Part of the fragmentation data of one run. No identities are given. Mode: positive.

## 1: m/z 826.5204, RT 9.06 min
strong (>30%): 476.2746 758.5322 759.5234
medium (5-30%): 184.0735 200.9476 216.9234 226.9473 477.1986 477.2754 758.3730 760.5411
weak (<5%): 158.9661 184.0424 206.8964 305.9756 352.9119 420.8922 457.0974 476.1445 478.2834 759.3792 826.5087

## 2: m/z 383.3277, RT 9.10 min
strong (>30%): 383.3260
medium (5-30%): 95.0908 105.0684 107.0509 109.1067 135.1191 145.1002 147.0816 147.1216 149.1188 149.1360 157.1046 161.0971 163.1509 175.1133 184.8917 187.1111 197.1334 201.1203 239.1701 247.2405
weak (<5%): 133.1037

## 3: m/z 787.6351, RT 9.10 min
strong (>30%): 184.0738 405.3105
medium (5-30%): 406.3130 423.3164
weak (<5%): 146.9848 185.0783 226.9498 407.3182 424.2946 424.3280

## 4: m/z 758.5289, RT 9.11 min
strong (>30%): 184.0750 476.2718 758.5310
medium (5-30%): 216.9200 226.9516 352.8947 470.2839 477.2776 754.5502
weak (<5%): 109.1083 158.9683 218.9025 264.9249 395.2670 454.2577 454.2876 471.2832 477.1907 478.2482 478.2864 755.5772 756.5580

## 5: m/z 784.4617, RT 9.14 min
strong (>30%): 184.0746 405.3058
medium (5-30%): 216.9183 226.9546 378.9158 725.5435 726.5511 782.1987
weak (<5%): 146.9798 184.0271 310.9308 336.9161 380.9517 406.3083 514.8855 579.5361 666.4904 667.4830 781.1851 781.5932 782.5615 784.4649

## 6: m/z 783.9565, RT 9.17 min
strong (>30%): 184.0738
medium (5-30%): 109.1009 146.9791 158.9682 184.0446 200.9518 216.9213 218.9164 226.9540 315.1454 336.9198 362.9251 378.9316 577.5336 598.5383 600.4946 666.4714 725.5154 725.5618 726.5412 781.1723 781.6071

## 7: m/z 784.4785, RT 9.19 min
strong (>30%): 184.0767
medium (5-30%): 146.9864 158.9691 215.1579 226.9539 258.9106 454.3010 481.3661 542.4871 666.5613 725.5508 781.1677 781.6171 782.5764

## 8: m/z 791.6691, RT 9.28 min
strong (>30%): 184.0765 407.3279 425.3409
medium (5-30%): 135.0050 146.9822 185.0652 216.9195 226.9550 365.3228 407.2423 408.3285 426.3380 542.4878 543.4963 666.4833 667.4622 788.5551 788.6080
weak (<5%): 186.0810 383.3127 448.3387 542.4490

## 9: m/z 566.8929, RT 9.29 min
strong (>30%): 226.9527
medium (5-30%): 158.9665 284.2875 564.4429
weak (<5%): 115.0778 226.8743 264.2747 282.2677 362.1035 564.5746

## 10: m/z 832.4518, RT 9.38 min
strong (>30%): 158.9650 226.9525
medium (5-30%): 560.5078 561.5059
weak (<5%): 216.9271 218.9184 227.9586 228.9610 294.9413 652.6084

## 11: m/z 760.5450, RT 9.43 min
strong (>30%): 476.2743 477.2740 760.5405
medium (5-30%): 158.9676 184.0733 216.9253 226.9515 758.5410
weak (<5%): 200.9522 218.8930 218.9230 352.8986 362.9326 420.8718 454.2585 476.1800 477.1969 478.2609 494.2914 560.4647 560.5062 758.4915

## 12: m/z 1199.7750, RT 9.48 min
strong (>30%): 1199.7708
medium (5-30%): 1197.7594
weak (<5%): 200.9410 226.9525 239.0902 243.9335 260.1329 299.0496 352.9011 355.0643 359.0248 430.9138 725.5236 729.3020 730.2913 751.5169 1195.8295 1197.6827

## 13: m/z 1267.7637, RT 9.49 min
strong (>30%): 1199.7726 1200.7714 1201.7817
medium (5-30%): 1197.7476 1199.6035 1200.5630 1201.6418 1202.7200 1202.7739
weak (<5%): 226.9445 561.4559 1200.3461 1200.4884 1201.5848 1203.7784

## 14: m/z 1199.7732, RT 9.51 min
strong (>30%): 1199.7783
medium (5-30%): 1197.7794
weak (<5%): 225.0178 240.1054 262.1777 299.0689 300.0504 355.0708 429.0824 499.2951 563.2397 564.2258 676.3439 725.5706 726.5690

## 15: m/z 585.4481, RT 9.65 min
strong (>30%): 585.4462
medium (5-30%): 158.9648 176.0731 216.8941 301.2102 529.3825 530.3965 583.5800
weak (<5%): 164.9235 190.0950 190.9310 216.9250 226.9384 252.8772 315.2758 415.2910

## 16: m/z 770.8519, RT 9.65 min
strong (>30%): 226.9531
medium (5-30%): 158.9657 216.9186 362.9254 430.9194
weak (<5%): 158.9457 159.9801 175.9298 182.0796 200.9490 227.9562 270.9591 277.9690 291.8994 294.9286 309.9618 321.0970 352.2026 494.2710 495.2900 701.5045

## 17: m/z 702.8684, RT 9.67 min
strong (>30%): 184.0746 226.9512
medium (5-30%): 128.9425 158.9669 227.9533 362.9237 430.9044 645.3824
weak (<5%): 125.0038 200.9426 216.9285 226.8873 279.9582 284.9012 294.9373 351.2452 355.1818 634.4497 646.3522

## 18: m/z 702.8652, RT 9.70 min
strong (>30%): 184.0733 226.9520
medium (5-30%): 158.9654 185.0744 294.9411 362.9339
weak (<5%): 135.0085 200.9581 216.9164 218.9087 227.9600 228.9217 228.9600 245.0889 256.9290 362.8853 430.9197 432.8721 495.3016 496.2961 645.3873

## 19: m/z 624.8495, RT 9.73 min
strong (>30%): 216.9252 226.9537 622.0306
medium (5-30%): 158.9669 200.9478 218.9226 340.3612 351.9673 475.9791 477.9845 539.9171 540.0043 558.0224 623.0252
weak (<5%): 134.0269 270.9877 284.9008 311.2776 413.9754 455.9677 457.9845 621.5076

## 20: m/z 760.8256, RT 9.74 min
strong (>30%): 184.0783 216.9258 226.9522
medium (5-30%): 158.9568 158.9730 200.9532 218.9197 226.9058 227.9504 270.9767 294.8995 336.9397 352.8922 354.8850 362.9276 394.9043 420.8879 430.9016 431.9355 476.2763 488.8885 494.3009

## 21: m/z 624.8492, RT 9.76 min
strong (>30%): 216.9263 622.0327
medium (5-30%): 158.9673 200.9523 218.9206 226.9515 269.9337 311.2835 340.3611 341.3600 475.9969 477.9868 540.0043 540.9974 558.0029 621.9410 623.0409
weak (<5%): 329.9683 352.8966 413.9814 415.9730 539.9557

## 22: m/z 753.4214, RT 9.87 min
strong (>30%): 685.4327 686.4424
medium (5-30%): 216.8918 216.9294 226.9546 685.2822 687.3854 687.4334
weak (<5%): 158.9496 158.9719 200.9498 218.9245 226.8931 244.9759 283.2512 323.1920 354.8898 494.2811 551.3260 607.3699 620.2173 686.3275

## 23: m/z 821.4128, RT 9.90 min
strong (>30%): 685.4373 686.4382
medium (5-30%): 158.1010 200.9480 216.9224 226.9524 686.3427 687.4508
weak (<5%): 99.0485 111.0378 158.9601 230.9181 294.9181 342.8716 352.8798 488.8781 494.2815 559.5256 686.2437 687.3663 687.4029 688.4506

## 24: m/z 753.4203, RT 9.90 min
strong (>30%): 685.4395 686.4360
medium (5-30%): 135.0028 158.9654 200.9533 216.9259 226.9505 352.9015 495.2742 686.2336 686.3538 687.4246 710.3629 751.5421
weak (<5%): 147.1215 216.8937 218.9240 227.9478 280.9073 449.8997 494.2898 685.2846

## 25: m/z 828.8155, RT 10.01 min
strong (>30%): 216.9208 226.9516
medium (5-30%): 158.9673 200.9526 218.9286 227.9618 252.2796 264.2690 265.2762 270.9737 294.9335 327.2122 336.9250 352.8827 352.9171 354.8858 385.0139 404.9192 420.8849 422.8688 430.9160 494.2766

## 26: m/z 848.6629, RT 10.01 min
strong (>30%): 226.9494 848.6505
medium (5-30%): 158.9681 200.9560 216.9239 284.8605 327.2238 336.9277 362.9203 588.5165 589.5323 666.4667 722.5753 781.6355
weak (<5%): 218.9183 243.9487 440.3152

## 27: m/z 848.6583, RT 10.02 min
strong (>30%): 848.6677
medium (5-30%): 148.0420 158.9669 200.9640 216.9198 218.8937 226.9512 243.9362 666.4675 722.5618
weak (<5%): 134.9998 239.9590 273.1148 299.1312 312.0338 336.9041 362.9042 589.1367 641.3914 668.6777 721.5764 845.4993

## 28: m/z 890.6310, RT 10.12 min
strong (>30%): 226.9521 822.6523 823.6562
medium (5-30%): 135.0059 158.9680 200.9552 216.9153 270.9781 283.0168 336.9269 352.8957 362.9170 378.9165 410.8497 494.2866 553.3973 553.4590 822.4427 823.6066 824.6360 844.6592
weak (<5%): 634.8508

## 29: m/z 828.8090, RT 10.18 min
strong (>30%): 216.9218 226.9530
medium (5-30%): 158.9633 200.9435 218.9200 264.2671 270.9779 284.9121 336.9180 352.8970 354.8868 362.9157 420.8820 421.9005 422.8856 430.9066 494.2679 616.5723 691.5167 824.6426
weak (<5%): 265.2722 378.9098

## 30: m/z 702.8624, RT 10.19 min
strong (>30%): 184.0732 226.9525
medium (5-30%): 158.9674 228.9594 294.9463 362.9197 632.5578 633.5679
weak (<5%): 159.9761 200.9483 216.9242 226.8626 227.9540 430.9214 495.3027

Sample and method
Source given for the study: animalia
Acquired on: maXis
Preparation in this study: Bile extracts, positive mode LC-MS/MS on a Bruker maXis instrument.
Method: positive mode LC-MS/MS, maXis
Material: bile
Project: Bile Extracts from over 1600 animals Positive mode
